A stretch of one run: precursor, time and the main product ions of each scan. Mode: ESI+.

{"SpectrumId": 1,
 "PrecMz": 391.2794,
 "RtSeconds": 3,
 "peak_list": [[71.074, 82], [113.059, 318], [148.938, 958], [166.967, 195], [261.095, 226], [279.114, 999]]}

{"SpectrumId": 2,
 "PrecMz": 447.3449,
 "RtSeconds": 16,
 "peak_list": [[85.112, 115], [99.123, 185], [141.123, 616], [148.941, 69], [287.753, 46], [289.054, 999], [307.119, 331], [322.940, 24], [366.291, 20], [385.990, 26], [387.020, 32], [389.055, 69], [401.353, 52], [402.449, 75], [420.198, 21], [429.265, 65], [430.188, 29], [431.136, 534]]}

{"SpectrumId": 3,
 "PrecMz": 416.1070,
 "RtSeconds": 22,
 "peak_list": [[217.256, 31], [259.115, 51], [261.035, 40], [273.107, 41], [277.164, 48], [283.145, 61], [295.156, 33], [314.942, 31], [330.853, 392], [331.932, 117], [335.296, 156], [344.989, 61], [353.194, 314], [371.259, 999], [372.067, 75], [379.282, 39], [380.175, 33], [385.191, 31], [390.167, 37], [397.327, 38], [398.183, 142], [399.337, 154]]}

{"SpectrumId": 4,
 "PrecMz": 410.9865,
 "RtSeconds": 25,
 "peak_list": [[140.010, 53], [163.145, 100], [181.133, 86], [265.747, 61], [270.883, 94], [272.318, 85], [281.199, 51], [287.204, 50], [292.194, 51], [308.999, 52], [313.214, 56], [325.904, 169], [326.847, 348], [327.926, 62], [328.886, 56], [347.157, 108], [348.084, 219], [369.181, 999], [375.375, 59], [392.191, 105], [393.089, 545], [394.102, 155]]}

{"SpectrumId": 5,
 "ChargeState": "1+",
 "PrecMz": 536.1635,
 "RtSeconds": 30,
 "peak_list": [[128.953, 23], [147.065, 44], [149.044, 637], [167.055, 120], [221.084, 144], [223.063, 99], [225.043, 31], [239.094, 60], [281.050, 839], [299.061, 999], [326.964, 63], [341.017, 124], [344.975, 203], [355.070, 25], [359.028, 139], [415.035, 466], [491.085, 25], [519.076, 23]]}

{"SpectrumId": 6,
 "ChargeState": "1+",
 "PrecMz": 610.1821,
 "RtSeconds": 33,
 "peak_list": [[147.064, 46], [149.045, 652], [167.055, 92], [179.893, 38], [205.103, 34], [221.084, 612], [239.095, 230], [266.998, 149], [281.050, 338], [285.009, 999], [299.061, 454], [326.313, 36], [326.970, 35], [331.229, 38], [343.703, 36], [344.975, 206], [355.069, 956], [400.984, 262], [415.036, 57], [418.994, 164], [539.687, 38], [572.666, 39]]}

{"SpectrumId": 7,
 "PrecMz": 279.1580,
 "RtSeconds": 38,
 "peak_list": [[148.994, 208], [167.022, 164], [177.186, 35], [202.996, 39], [205.006, 999], [209.243, 20], [219.091, 60], [220.111, 21], [223.154, 24], [233.178, 49], [243.208, 24], [244.171, 29], [261.173, 196]]}

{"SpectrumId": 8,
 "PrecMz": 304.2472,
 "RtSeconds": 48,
 "peak_list": [[111.043, 224], [163.004, 54], [165.021, 187], [211.104, 51], [215.036, 128], [218.996, 131], [220.922, 218], [241.131, 244], [246.969, 153], [258.816, 231], [259.920, 57], [261.159, 153], [262.213, 78], [267.896, 119], [285.901, 492], [287.214, 999]]}

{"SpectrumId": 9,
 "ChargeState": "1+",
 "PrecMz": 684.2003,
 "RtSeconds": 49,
 "peak_list": [[116.936, 68], [149.045, 263], [186.141, 73], [221.083, 445], [223.065, 86], [225.042, 374], [239.093, 140], [281.049, 169], [285.010, 240], [299.060, 206], [324.952, 69], [341.017, 797], [355.069, 659], [359.027, 999], [384.801, 65], [400.984, 144], [429.088, 436], [448.313, 68], [463.903, 65], [487.536, 68], [490.581, 70], [570.328, 66]]}

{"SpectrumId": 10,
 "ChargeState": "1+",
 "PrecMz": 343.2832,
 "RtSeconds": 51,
 "peak_list": [[101.011, 245], [118.976, 428], [181.010, 32], [213.104, 33], [217.237, 61], [229.099, 36], [231.104, 999], [240.258, 152], [243.116, 562], [259.017, 46], [280.261, 349], [282.272, 32], [298.107, 230], [299.055, 156], [300.064, 203], [302.291, 31], [307.859, 53], [311.311, 61], [315.274, 29], [317.396, 56], [325.008, 361], [326.062, 69]]}

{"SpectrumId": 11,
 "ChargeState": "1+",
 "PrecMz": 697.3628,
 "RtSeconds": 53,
 "peak_list": [[305.191, 336], [323.312, 999], [327.175, 64], [339.993, 295], [512.443, 72], [559.794, 149], [599.382, 255], [611.769, 123], [612.721, 127], [614.729, 61], [630.750, 148], [634.153, 84], [634.761, 124], [635.729, 67], [639.169, 126], [652.622, 189], [661.094, 135], [674.779, 61], [678.810, 117], [679.582, 253], [680.375, 496], [689.398, 95]]}

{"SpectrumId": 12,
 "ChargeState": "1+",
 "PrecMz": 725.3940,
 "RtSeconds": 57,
 "peak_list": [[339.960, 211], [351.379, 999], [364.322, 155], [540.380, 127], [586.197, 105], [605.752, 130], [614.496, 140], [626.463, 127], [627.605, 815], [628.738, 108], [637.179, 180], [639.555, 312], [640.639, 239], [667.555, 149], [680.591, 299], [681.784, 296], [683.885, 129], [689.776, 247], [706.921, 456], [707.752, 338], [708.407, 766], [716.167, 209]]}

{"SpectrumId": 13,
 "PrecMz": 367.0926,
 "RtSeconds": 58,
 "peak_list": [[117.111, 38], [128.998, 24], [159.002, 33], [175.110, 50], [207.036, 27], [227.082, 56], [233.167, 60], [239.087, 25], [240.225, 23], [251.189, 38], [255.323, 29], [285.262, 36], [295.331, 27], [307.040, 26], [308.955, 999], [321.189, 88], [322.023, 85], [322.876, 54], [323.982, 27], [331.409, 52], [340.055, 590], [349.195, 287]]}

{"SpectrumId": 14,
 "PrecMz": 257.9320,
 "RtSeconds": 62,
 "peak_list": [[86.094, 40], [95.092, 89], [125.149, 88], [128.090, 68], [137.133, 85], [173.178, 40], [181.070, 29], [182.025, 38], [187.985, 70], [212.000, 28], [213.108, 146], [214.022, 117], [216.792, 243], [221.966, 86], [223.172, 254], [239.095, 62], [240.156, 410], [241.121, 999]]}

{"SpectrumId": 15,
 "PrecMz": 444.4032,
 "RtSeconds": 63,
 "peak_list": [[138.992, 105], [151.010, 51], [184.919, 69], [208.015, 57], [222.196, 55], [227.155, 82], [322.982, 66], [358.946, 159], [360.064, 177], [363.358, 54], [367.894, 54], [368.819, 80], [372.157, 47], [381.201, 474], [384.954, 54], [385.888, 56], [396.725, 84], [399.354, 999], [400.701, 300], [426.069, 284], [426.738, 314], [427.358, 224]]}

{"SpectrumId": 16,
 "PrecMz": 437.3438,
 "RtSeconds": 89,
 "peak_list": [[98.947, 35], [109.144, 56], [156.024, 42], [210.810, 66], [212.896, 116], [278.153, 42], [280.076, 50], [322.891, 396], [324.881, 662], [325.958, 29], [326.949, 76], [348.971, 56], [351.892, 52], [373.274, 36], [376.820, 31], [381.343, 44], [391.670, 176], [392.342, 999], [393.476, 115], [419.068, 115], [419.955, 94], [420.944, 27]]}

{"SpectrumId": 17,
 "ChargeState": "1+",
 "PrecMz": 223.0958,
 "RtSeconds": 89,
 "peak_list": [[93.069, 34], [95.085, 30], [97.854, 25], [106.904, 130], [107.085, 48], [121.065, 34], [121.101, 46], [125.967, 24], [128.953, 123], [135.117, 44], [140.891, 24], [159.115, 29], [164.957, 999], [165.056, 42], [182.895, 70], [182.915, 34], [182.968, 75], [196.931, 53], [205.156, 28], [205.194, 37], [207.031, 64], [209.011, 49]]}

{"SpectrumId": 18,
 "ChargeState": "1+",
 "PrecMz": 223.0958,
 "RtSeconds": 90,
 "peak_list": [[103.033, 24], [117.121, 22], [129.004, 22], [153.054, 22], [163.065, 37], [165.043, 39], [167.046, 45], [177.013, 999], [177.907, 28], [179.013, 42], [187.134, 81], [195.058, 36], [205.049, 351], [205.900, 35], [206.891, 166]]}

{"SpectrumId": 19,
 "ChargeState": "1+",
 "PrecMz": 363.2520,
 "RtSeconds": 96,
 "peak_list": [[99.056, 257], [148.941, 236], [247.012, 999], [265.123, 219], [317.934, 23], [318.799, 21], [344.949, 201], [345.870, 33]]}

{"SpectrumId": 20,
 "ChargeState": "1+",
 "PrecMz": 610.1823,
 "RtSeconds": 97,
 "peak_list": [[128.954, 29], [147.065, 24], [149.044, 179], [167.055, 21], [221.084, 284], [225.041, 28], [239.094, 113], [266.997, 33], [281.050, 156], [285.009, 275], [299.060, 163], [339.037, 21], [344.975, 46], [355.069, 999], [400.983, 96], [415.034, 92], [418.994, 48]]}

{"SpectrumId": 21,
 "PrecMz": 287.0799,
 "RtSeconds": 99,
 "peak_list": [[177.034, 999], [205.035, 30], [224.945, 26], [229.094, 30], [242.075, 80], [243.018, 113], [269.237, 167], [270.200, 91]]}

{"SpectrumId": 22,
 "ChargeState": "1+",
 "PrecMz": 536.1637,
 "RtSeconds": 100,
 "peak_list": [[128.953, 21], [147.065, 25], [149.044, 672], [167.055, 108], [221.084, 114], [223.063, 99], [239.094, 63], [281.050, 859], [299.061, 999], [326.962, 61], [341.018, 101], [344.975, 212], [355.069, 35], [359.026, 132], [415.035, 449], [503.103, 31]]}

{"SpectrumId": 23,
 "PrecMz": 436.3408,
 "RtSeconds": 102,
 "peak_list": [[98.984, 999], [128.953, 138], [169.834, 42], [202.065, 64], [208.956, 48], [210.949, 328], [212.946, 167], [227.911, 55], [303.904, 46], [423.923, 42]]}

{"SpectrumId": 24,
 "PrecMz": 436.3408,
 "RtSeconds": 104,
 "peak_list": [[210.940, 26], [322.794, 115], [323.924, 73], [324.852, 117], [325.916, 33], [326.946, 22], [350.973, 39], [373.153, 25], [391.249, 999], [392.122, 25]]}

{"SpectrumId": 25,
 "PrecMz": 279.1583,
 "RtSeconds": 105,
 "peak_list": [[149.058, 167], [167.015, 63], [181.130, 21], [205.019, 999], [207.040, 24], [223.185, 20], [234.989, 25], [243.188, 47], [244.157, 32], [248.911, 27], [251.179, 34], [261.185, 143], [262.140, 27]]}

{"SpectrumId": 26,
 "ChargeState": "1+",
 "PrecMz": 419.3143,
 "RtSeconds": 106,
 "peak_list": [[85.026, 114], [127.089, 392], [149.017, 162], [167.022, 34], [265.324, 26], [275.129, 999], [293.183, 570], [333.923, 26], [334.995, 38], [356.220, 42], [358.978, 47], [360.772, 22], [374.073, 47], [374.949, 26], [377.203, 38], [401.142, 123], [402.101, 79]]}

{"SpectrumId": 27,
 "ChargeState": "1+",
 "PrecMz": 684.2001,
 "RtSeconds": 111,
 "peak_list": [[117.898, 52], [149.045, 300], [167.055, 82], [193.014, 56], [221.083, 456], [223.063, 68], [225.042, 211], [239.093, 204], [261.296, 77], [264.985, 57], [281.050, 112], [285.009, 227], [299.062, 168], [341.016, 679], [355.068, 683], [359.027, 999], [400.986, 91], [429.088, 288], [432.794, 57], [520.722, 66], [527.051, 61], [622.669, 57]]}

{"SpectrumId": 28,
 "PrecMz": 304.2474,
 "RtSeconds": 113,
 "peak_list": [[109.895, 59], [128.953, 126], [161.942, 61], [164.920, 999], [214.777, 66], [218.864, 222], [256.157, 80], [276.988, 64], [278.823, 152]]}

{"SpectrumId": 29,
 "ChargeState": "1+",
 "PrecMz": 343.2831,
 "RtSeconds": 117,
 "peak_list": [[101.043, 77], [111.086, 40], [118.929, 251], [199.033, 53], [227.241, 44], [229.091, 44], [231.190, 999], [237.046, 44], [240.182, 191], [243.151, 323], [257.880, 49], [269.221, 45], [280.273, 290], [283.095, 103], [284.318, 40], [287.180, 39], [289.110, 41], [298.088, 171], [298.840, 129], [299.816, 67], [324.945, 319], [326.168, 118]]}

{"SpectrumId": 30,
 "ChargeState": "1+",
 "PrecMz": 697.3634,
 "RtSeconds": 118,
 "peak_list": [[305.279, 153], [323.255, 581], [340.031, 527], [369.131, 96], [476.923, 97], [494.443, 94], [512.370, 392], [514.596, 144], [547.821, 147], [577.732, 142], [596.696, 84], [599.446, 770], [611.840, 134], [612.887, 345], [617.212, 95], [621.013, 107], [634.573, 162], [637.767, 215], [661.152, 176], [678.861, 164], [679.487, 291], [680.383, 999]]}

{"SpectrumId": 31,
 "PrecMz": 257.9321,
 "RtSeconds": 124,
 "peak_list": [[89.997, 71], [102.063, 64], [124.027, 54], [126.083, 53], [161.171, 36], [162.857, 33], [169.144, 66], [188.142, 61], [195.148, 35], [198.129, 41], [199.200, 61], [212.140, 38], [213.142, 100], [216.083, 190], [216.860, 93], [217.888, 36], [222.267, 43], [223.118, 199], [229.164, 35], [230.128, 81], [240.168, 812], [241.161, 999]]}

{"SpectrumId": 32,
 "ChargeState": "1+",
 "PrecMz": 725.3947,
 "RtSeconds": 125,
 "peak_list": [[340.099, 242], [351.416, 999], [362.300, 97], [540.379, 289], [555.765, 111], [607.581, 111], [627.610, 595], [628.357, 112], [632.964, 99], [639.479, 376], [640.195, 135], [640.864, 167], [661.663, 133], [663.189, 160], [679.906, 165], [680.821, 166], [681.805, 145], [682.666, 189], [694.167, 128], [697.796, 100], [706.984, 442], [708.144, 657]]}

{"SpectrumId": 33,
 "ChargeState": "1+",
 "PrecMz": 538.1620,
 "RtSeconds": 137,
 "peak_list": [[281.058, 125], [281.990, 38], [283.083, 121], [475.016, 42], [477.987, 20], [492.752, 29], [505.042, 359], [520.209, 101], [521.102, 999]]}

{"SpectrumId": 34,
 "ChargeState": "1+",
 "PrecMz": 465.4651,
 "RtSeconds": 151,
 "peak_list": [[172.156, 219], [326.993, 210], [361.402, 128], [364.782, 126], [375.231, 168], [376.027, 138], [380.833, 311], [385.001, 351], [391.069, 137], [393.026, 172], [394.176, 181], [403.101, 348], [406.390, 261], [407.409, 169], [408.390, 107], [421.288, 560], [421.962, 513], [422.771, 107], [430.654, 109], [444.389, 138], [448.199, 999], [449.067, 535]]}

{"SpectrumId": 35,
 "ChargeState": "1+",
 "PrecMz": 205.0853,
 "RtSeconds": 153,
 "peak_list": [[109.934, 28], [164.920, 999], [187.111, 32], [205.086, 123]]}

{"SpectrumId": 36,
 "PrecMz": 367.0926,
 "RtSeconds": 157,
 "peak_list": [[117.101, 76], [125.137, 83], [135.092, 32], [175.150, 136], [224.043, 101], [225.220, 36], [233.239, 77], [255.277, 61], [269.253, 48], [269.986, 29], [283.145, 44], [287.014, 31], [291.076, 65], [304.178, 52], [307.181, 37], [309.085, 999], [321.908, 233], [331.119, 57], [339.410, 57], [340.134, 301], [349.115, 530], [349.882, 406]]}

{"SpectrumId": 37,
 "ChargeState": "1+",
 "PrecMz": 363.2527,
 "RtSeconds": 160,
 "peak_list": [[99.062, 287], [149.006, 192], [247.027, 999], [265.134, 177], [300.145, 52], [318.295, 48], [327.230, 27], [345.079, 114], [345.977, 42]]}

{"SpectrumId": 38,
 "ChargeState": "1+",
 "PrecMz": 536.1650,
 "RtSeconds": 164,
 "peak_list": [[147.066, 47], [149.045, 843], [162.076, 21], [167.055, 130], [221.084, 121], [223.063, 105], [225.042, 73], [239.094, 42], [281.050, 937], [299.061, 999], [326.965, 70], [341.017, 98], [344.976, 361], [355.065, 21], [359.028, 115], [361.432, 22], [415.035, 202]]}

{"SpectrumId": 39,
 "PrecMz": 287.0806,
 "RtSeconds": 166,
 "peak_list": [[177.077, 999], [186.967, 43], [188.917, 56], [207.171, 41], [223.041, 56], [225.003, 104], [229.012, 22], [231.127, 38], [241.144, 35], [242.075, 53], [243.192, 25], [259.091, 32], [269.152, 292], [270.163, 57]]}

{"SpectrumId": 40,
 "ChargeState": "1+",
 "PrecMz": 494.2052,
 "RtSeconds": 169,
 "peak_list": [[97.064, 39], [100.043, 37], [136.062, 94], [166.164, 48], [228.100, 46], [256.137, 45], [269.975, 42], [337.021, 107], [339.871, 55], [393.086, 962], [408.079, 47], [434.230, 52], [449.148, 999]]}

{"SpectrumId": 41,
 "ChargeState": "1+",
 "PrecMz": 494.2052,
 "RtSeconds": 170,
 "peak_list": [[241.230, 27], [385.449, 20], [396.353, 26], [411.923, 26], [413.274, 34], [421.134, 24], [431.177, 90], [436.274, 31], [438.171, 21], [448.369, 59], [449.137, 999], [450.113, 23], [462.229, 26], [476.293, 228], [477.099, 35], [485.849, 113]]}

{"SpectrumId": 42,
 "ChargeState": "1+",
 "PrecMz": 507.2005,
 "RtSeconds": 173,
 "peak_list": [[360.954, 53], [370.100, 67], [382.285, 57], [408.156, 59], [417.220, 62], [426.156, 54], [427.283, 56], [433.305, 81], [444.253, 319], [449.205, 137], [451.180, 62], [457.006, 74], [461.251, 67], [462.195, 999], [463.214, 57], [475.224, 153], [484.939, 52], [489.294, 708], [490.207, 164], [496.194, 101], [498.265, 152], [501.604, 57]]}

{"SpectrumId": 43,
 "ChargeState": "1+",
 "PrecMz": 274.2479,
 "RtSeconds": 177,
 "peak_list": [[105.069, 81], [119.833, 32], [139.057, 647], [142.053, 179], [142.070, 999], [145.055, 29], [154.121, 37], [154.191, 32], [167.124, 34], [184.131, 54], [196.111, 297], [201.045, 60], [201.160, 44], [210.167, 37], [219.056, 59], [256.133, 41], [271.315, 35]]}

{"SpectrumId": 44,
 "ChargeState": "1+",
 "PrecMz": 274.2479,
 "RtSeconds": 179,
 "peak_list": [[102.106, 37], [118.103, 49], [132.051, 52], [138.111, 143], [142.092, 62], [156.025, 54], [172.117, 129], [199.025, 99], [201.046, 88], [208.054, 49], [219.101, 47], [227.123, 119], [232.179, 67], [242.111, 253], [246.183, 79], [256.177, 999], [257.175, 86]]}

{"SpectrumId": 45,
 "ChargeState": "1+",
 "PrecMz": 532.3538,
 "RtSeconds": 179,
 "peak_list": [[319.108, 47], [375.171, 999], [431.233, 811], [487.296, 298], [532.353, 48]]}

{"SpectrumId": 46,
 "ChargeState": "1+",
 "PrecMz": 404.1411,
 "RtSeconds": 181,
 "peak_list": [[170.112, 57], [244.301, 64], [268.012, 159], [274.707, 75], [286.080, 67], [299.210, 59], [301.953, 84], [310.372, 55], [318.123, 74], [322.187, 54], [323.200, 94], [330.189, 79], [341.199, 233], [344.309, 105], [347.197, 87], [359.192, 130], [360.074, 174], [368.221, 88], [369.273, 92], [385.342, 167], [386.250, 999], [387.191, 262]]}

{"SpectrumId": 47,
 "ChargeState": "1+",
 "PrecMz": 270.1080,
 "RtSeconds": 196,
 "peak_list": [[135.962, 999], [137.000, 461], [138.064, 159], [253.154, 29]]}

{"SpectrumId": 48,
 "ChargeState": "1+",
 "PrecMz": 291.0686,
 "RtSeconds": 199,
 "peak_list": [[136.962, 37], [151.103, 24], [158.945, 999], [175.067, 23], [228.136, 38], [244.958, 35], [263.218, 23], [273.045, 233], [274.100, 170]]}

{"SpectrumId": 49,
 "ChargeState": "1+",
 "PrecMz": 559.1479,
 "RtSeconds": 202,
 "peak_list": [[120.032, 29], [128.953, 86], [159.027, 651], [176.040, 77], [181.009, 223], [202.991, 999], [207.166, 49], [221.110, 118], [263.138, 45], [268.096, 31], [291.069, 480], [313.051, 319], [329.087, 51], [511.141, 33], [541.276, 58]]}

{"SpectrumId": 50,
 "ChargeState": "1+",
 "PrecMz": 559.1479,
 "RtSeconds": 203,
 "peak_list": [[221.091, 44], [253.284, 45], [291.087, 308], [313.061, 30], [382.231, 39], [394.443, 44], [395.168, 362], [409.038, 38], [411.095, 319], [471.232, 39], [476.203, 75], [477.030, 999], [491.137, 46], [493.188, 179], [499.021, 858], [500.174, 43], [515.028, 130], [524.372, 37], [540.342, 34], [541.339, 280], [542.312, 35], [550.808, 61]]}

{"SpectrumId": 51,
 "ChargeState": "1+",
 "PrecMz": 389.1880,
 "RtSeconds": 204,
 "peak_list": [[221.130, 106], [225.043, 77], [227.110, 51], [241.068, 55], [268.946, 999], [269.855, 37], [284.957, 77], [305.190, 22], [307.081, 312], [323.182, 45], [375.255, 35]]}

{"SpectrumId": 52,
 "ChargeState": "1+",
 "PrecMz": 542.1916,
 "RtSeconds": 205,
 "peak_list": [[104.991, 74], [128.953, 169], [140.144, 62], [148.034, 999], [181.008, 62], [202.103, 58], [214.063, 54], [214.078, 40], [216.803, 39], [230.036, 111], [274.112, 131], [312.037, 44], [313.052, 59], [378.365, 43], [408.008, 45], [411.475, 44], [468.191, 41]]}

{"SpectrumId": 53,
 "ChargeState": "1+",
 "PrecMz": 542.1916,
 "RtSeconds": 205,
 "peak_list": [[140.133, 27], [202.124, 34], [274.230, 54], [284.249, 58], [296.068, 42], [341.251, 155], [342.218, 52], [378.090, 229], [393.460, 48], [394.102, 179], [423.339, 49], [441.416, 87], [444.193, 29], [457.025, 40], [460.037, 999], [460.909, 32], [476.305, 37], [482.033, 186], [483.250, 30], [507.288, 25], [523.357, 46], [534.856, 41]]}

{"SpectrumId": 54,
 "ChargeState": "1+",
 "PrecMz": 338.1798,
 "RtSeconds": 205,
 "peak_list": [[104.992, 106], [121.849, 71], [144.929, 71], [174.050, 999], [174.221, 61], [176.040, 156], [221.110, 195], [222.927, 93], [243.079, 59], [255.251, 69], [256.060, 202], [306.134, 150]]}

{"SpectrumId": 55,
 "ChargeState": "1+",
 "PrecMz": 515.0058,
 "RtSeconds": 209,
 "peak_list": [[195.009, 51], [203.092, 94], [253.156, 99], [255.108, 66], [295.211, 86], [349.339, 61], [351.026, 130], [353.983, 56], [385.330, 52], [401.258, 69], [415.143, 87], [418.949, 84], [432.961, 999], [453.096, 190], [455.284, 64], [470.372, 102], [471.072, 517], [471.893, 50], [477.552, 117], [480.359, 110], [496.948, 141], [498.158, 474]]}

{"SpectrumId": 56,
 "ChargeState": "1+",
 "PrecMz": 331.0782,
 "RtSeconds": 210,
 "peak_list": [[128.880, 64], [135.012, 39], [171.164, 26], [173.015, 49], [177.097, 26], [203.038, 25], [226.106, 37], [228.995, 39], [231.162, 26], [241.140, 34], [245.863, 44], [247.100, 26], [249.039, 67], [251.894, 79], [252.997, 999], [254.984, 396], [264.152, 39], [271.126, 72], [277.202, 105], [286.823, 174], [313.215, 430], [314.117, 93]]}

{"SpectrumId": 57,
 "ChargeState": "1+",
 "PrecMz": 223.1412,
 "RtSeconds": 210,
 "peak_list": [[93.070, 16], [105.024, 16], [106.845, 19], [111.891, 12], [128.086, 17], [128.954, 17], [147.163, 13], [165.054, 24], [182.891, 24], [208.939, 19], [209.010, 17], [223.141, 999]]}

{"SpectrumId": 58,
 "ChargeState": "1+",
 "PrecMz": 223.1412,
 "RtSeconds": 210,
 "peak_list": [[113.071, 60], [123.089, 51], [125.057, 57], [145.057, 101], [149.075, 69], [151.126, 28], [159.093, 33], [163.134, 39], [165.116, 76], [167.173, 40], [177.105, 999], [179.076, 38], [181.003, 24], [205.144, 684], [206.109, 40], [207.067, 124]]}

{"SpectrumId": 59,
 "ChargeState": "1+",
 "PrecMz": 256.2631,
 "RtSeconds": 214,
 "peak_list": [[143.126, 37], [151.021, 28], [171.092, 37], [176.008, 21], [187.191, 25], [191.194, 21], [193.184, 39], [195.073, 45], [198.014, 25], [202.960, 35], [211.147, 42], [212.120, 46], [220.164, 159], [221.179, 45], [224.144, 57], [238.234, 999], [239.087, 360], [239.914, 26]]}

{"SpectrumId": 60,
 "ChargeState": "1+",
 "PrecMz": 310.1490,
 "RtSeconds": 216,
 "peak_list": [[97.130, 100], [113.840, 41], [138.041, 136], [151.078, 105], [152.092, 126], [163.189, 101], [170.110, 150], [179.220, 98], [195.152, 114], [208.256, 42], [213.195, 191], [219.148, 62], [231.154, 72], [233.075, 69], [251.146, 80], [265.146, 94], [265.917, 82], [273.998, 65], [275.242, 489], [279.746, 77], [292.252, 645], [293.347, 999]]}

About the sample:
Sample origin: Mus musculus
MS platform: LTQ Orbitrap Velos
Treatment: mock (PBS)
Strain: C57BL/6J
Extract: MPLEx chloroform/methanol, lipid phase
Method: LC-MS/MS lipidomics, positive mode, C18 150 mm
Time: 1 days
Material: brain cortex
Data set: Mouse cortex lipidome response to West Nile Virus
